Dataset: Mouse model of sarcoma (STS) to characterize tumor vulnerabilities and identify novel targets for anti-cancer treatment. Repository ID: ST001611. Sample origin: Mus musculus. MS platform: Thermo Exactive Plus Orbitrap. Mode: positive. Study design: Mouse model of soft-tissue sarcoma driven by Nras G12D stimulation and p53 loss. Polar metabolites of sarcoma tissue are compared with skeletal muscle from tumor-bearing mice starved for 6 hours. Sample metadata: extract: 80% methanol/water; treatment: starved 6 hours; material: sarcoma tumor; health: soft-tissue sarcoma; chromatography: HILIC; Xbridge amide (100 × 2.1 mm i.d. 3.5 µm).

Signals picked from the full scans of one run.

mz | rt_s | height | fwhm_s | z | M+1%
623.349 | 163 | 1.0e5 | 7 | - | -
177.112 | 163 | 1.0e5 | 5 | - | -
440.337 | 163 | 9.1e4 | 5 | - | -
78.034 | 163 | 6.7e4 | 5 | - | -
569.394 | 163 | 5.3e4 | 5 | - | -
597.335 | 163 | 4.6e4 | 4 | - | -
394.295 | 164 | 4.8e5 | 6 | 1 | 27
327.202 | 164 | 2.3e5 | 7 | 1 | 14
711.070 | 164 | 2.1e5 | 8 | - | -
594.377 | 164 | 1.8e5 | 8 | 1 | 45
261.131 | 164 | 1.6e5 | 5 | - | -
89.060 | 164 | 1.3e5 | 7 | - | -
572.372 | 164 | 1.1e5 | 5 | - | -
608.393 | 164 | 1.0e5 | 7 | - | -
305.157 | 164 | 9.3e4 | 6 | - | -
636.387 | 164 | 8.5e4 | 7 | 1 | 40
336.053 | 164 | 8.0e4 | 8 | - | -
460.390 | 164 | 7.5e4 | 5 | - | -
384.311 | 164 | 7.0e4 | 5 | - | -
285.047 | 164 | 5.7e4 | 6 | - | -
177.044 | 164 | 5.5e4 | 7 | - | -
650.403 | 164 | 5.5e4 | 7 | - | -
217.105 | 164 | 4.7e4 | 13 | - | -
570.284 | 164 | 4.5e4 | 7 | - | -
391.054 | 164 | 4.4e4 | 8 | - | -
234.134 | 164 | 4.0e4 | 17 | - | -
277.105 | 164 | 3.7e4 | 6 | - | -
810.526 | 164 | 3.7e4 | 5 | - | -
523.334 | 164 | 3.7e4 | 6 | - | -
442.060 | 164 | 3.4e4 | 6 | - | -
112.051 | 164 | 3.2e4 | 15 | - | -
570.355 | 165 | 3.2e5 | 6 | 1 | 36
526.313 | 165 | 9.2e4 | 11 | - | -
240.072 | 165 | 8.1e4 | 8 | - | -
456.406 | 165 | 8.1e4 | 13 | - | -
134.081 | 165 | 6.7e4 | 6 | - | -
697.365 | 165 | 5.7e4 | 17 | - | -
133.097 | 165 | 5.6e4 | 5 | - | -
242.087 | 165 | 5.4e4 | 12 | - | -
438.321 | 165 | 4.7e4 | 5 | - | -
115.958 | 165 | 3.3e4 | 12 | - | -
383.400 | 165 | 2.1e4 | 5 | - | -
321.131 | 165 | 2.0e4 | 5 | - | -
388.254 | 167 | 2.6e5 | 8 | 1 | 20
176.038 | 167 | 2.2e5 | 17 | - | -
151.097 | 167 | 2.1e5 | 8 | - | -
286.180 | 167 | 1.5e5 | 11 | - | -
506.361 | 167 | 1.5e5 | 7 | 1 | 28
432.281 | 167 | 1.4e5 | 8 | 1 | 17
244.186 | 167 | 8.1e4 | 10 | - | -
189.124 | 167 | 5.0e4 | 7 | - | -
168.123 | 167 | 3.9e4 | 6 | - | -
189.040 | 167 | 3.9e4 | 13 | - | -
189.106 | 167 | 3.9e4 | 5 | - | -
130.085 | 167 | 3.1e4 | 14 | - | -
725.397 | 167 | 3.0e4 | 12 | - | -
287.044 | 167 | 2.9e4 | 6 | - | -
128.107 | 167 | 2.6e4 | 5 | - | -
128.071 | 167 | 2.4e4 | 30 | - | -
450.048 | 167 | 2.2e4 | 6 | - | -
227.176 | 168 | 3.1e5 | 8 | 1 | 12
358.295 | 168 | 9.4e4 | 6 | 1 | 25
461.411 | 168 | 6.5e4 | 14 | - | -
190.053 | 168 | 6.1e4 | 17 | - | -
393.051 | 168 | 4.3e4 | 6 | - | -
470.233 | 168 | 3.2e4 | 7 | - | -
504.345 | 168 | 2.4e4 | 7 | - | -
343.296 | 169 | 3.0e5 | 7 | 1 | 21
185.129 | 169 | 1.1e5 | 10 | - | -
121.040 | 169 | 9.8e4 | 14 | - | -
476.307 | 169 | 7.4e4 | 8 | - | -
530.325 | 169 | 6.3e4 | 6 | - | -
240.232 | 169 | 4.4e4 | 6 | - | -
175.108 | 169 | 3.1e4 | 8 | - | -
412.306 | 169 | 2.4e4 | 10 | - | -
302.124 | 169 | 2.3e4 | 5 | - | -
528.309 | 170 | 1.4e5 | 8 | 1 | 51
583.324 | 170 | 1.4e5 | 13 | 1 | 29
106.032 | 170 | 1.1e5 | 15 | - | -
601.335 | 170 | 9.1e4 | 14 | 1 | 30
548.276 | 170 | 7.2e4 | 6 | - | -
486.296 | 170 | 5.6e4 | 6 | - | -
488.313 | 170 | 4.2e4 | 7 | - | -
357.218 | 170 | 3.7e4 | 14 | - | -
279.171 | 170 | 2.4e4 | 15 | - | -
821.552 | 170 | 2.3e4 | 14 | - | -
528.426 | 170 | 2.2e4 | 14 | - | -
125.107 | 170 | 2.2e4 | 7 | - | -
334.981 | 170 | 2.2e4 | 5 | - | -
165.022 | 170 | 2.1e4 | 14 | - | -
302.215 | 171 | 1.1e5 | 7 | - | -
98.975 | 171 | 7.2e4 | 33 | - | -
356.280 | 171 | 7.0e4 | 8 | 1 | 28
182.031 | 171 | 5.8e4 | 20 | - | -
361.274 | 171 | 5.3e4 | 11 | - | -
524.275 | 171 | 3.3e4 | 5 | - | -
104.107 | 173 | 4.7e5 | 7 | - | -
250.094 | 173 | 2.7e5 | 8 | 1 | 10
462.299 | 173 | 2.0e5 | 7 | 1 | 27
548.373 | 173 | 1.8e5 | 12 | 1 | 38
